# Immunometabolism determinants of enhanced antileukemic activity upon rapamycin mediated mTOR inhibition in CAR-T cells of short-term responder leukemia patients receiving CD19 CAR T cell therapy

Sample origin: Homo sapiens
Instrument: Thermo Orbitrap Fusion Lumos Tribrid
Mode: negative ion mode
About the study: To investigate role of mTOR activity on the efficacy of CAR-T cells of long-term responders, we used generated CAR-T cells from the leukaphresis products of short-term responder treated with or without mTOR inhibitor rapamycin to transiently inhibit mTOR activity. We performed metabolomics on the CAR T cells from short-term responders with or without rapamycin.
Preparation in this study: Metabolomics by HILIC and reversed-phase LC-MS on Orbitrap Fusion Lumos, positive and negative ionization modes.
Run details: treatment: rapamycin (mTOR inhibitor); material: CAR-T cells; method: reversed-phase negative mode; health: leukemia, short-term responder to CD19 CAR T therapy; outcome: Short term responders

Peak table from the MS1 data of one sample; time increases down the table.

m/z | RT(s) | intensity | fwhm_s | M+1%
827.564 | 866 | 2.6e5 | 71 | -
843.558 | 866 | 2.5e5 | 56 | -
855.594 | 866 | 2.5e5 | 51 | -
766.539 | 866 | 1.5e5 | 6 | -
852.575 | 867 | 4.7e5 | 79 | -
353.270 | 867 | 3.4e5 | 10 | -
538.996 | 867 | 2.1e5 | 14 | -
669.017 | 867 | 1.9e5 | 10 | -
412.987 | 867 | 1.9e5 | 6 | -
375.026 | 867 | 1.8e5 | 4 | -
647.015 | 867 | 2.4e5 | 5 | -
525.056 | 867 | 1.7e5 | 9 | -
417.036 | 868 | 2.0e5 | 13 | -
260.916 | 868 | 1.8e5 | 18 | -
341.270 | 868 | 4.0e5 | 5 | -
581.044 | 868 | 1.9e5 | 6 | -
554.289 | 869 | 3.1e5 | 3 | -
194.924 | 869 | 2.9e5 | 92 | -
828.574 | 869 | 2.8e5 | 70 | -
242.176 | 869 | 1.8e5 | 4 | -
258.981 | 869 | 1.6e5 | 5 | -
560.998 | 869 | 2.0e5 | 30 | -
173.082 | 869 | 2.0e5 | 7 | -
155.071 | 869 | 1.7e5 | 25 | -
146.939 | 870 | 3.0e5 | 57 | -
173.926 | 870 | 3.8e5 | 57 | -
421.030 | 870 | 1.5e5 | 4 | -
146.923 | 871 | 4.5e5 | 108 | -
613.011 | 871 | 1.7e5 | 9 | -
118.927 | 872 | 3.6e5 | 13 | -
599.321 | 872 | 3.1e5 | 53 | -
416.338 | 872 | 2.5e5 | 3 | -
649.032 | 872 | 1.6e5 | 4 | -
842.555 | 872 | 5.3e5 | 65 | -
854.590 | 872 | 4.8e5 | 80 | -
411.312 | 872 | 2.3e5 | 11 | -
375.026 | 872 | 1.6e5 | 2 | -
484.986 | 872 | 1.5e5 | 7 | -
715.038 | 873 | 2.0e5 | 14 | -
671.035 | 873 | 2.0e5 | 10 | -
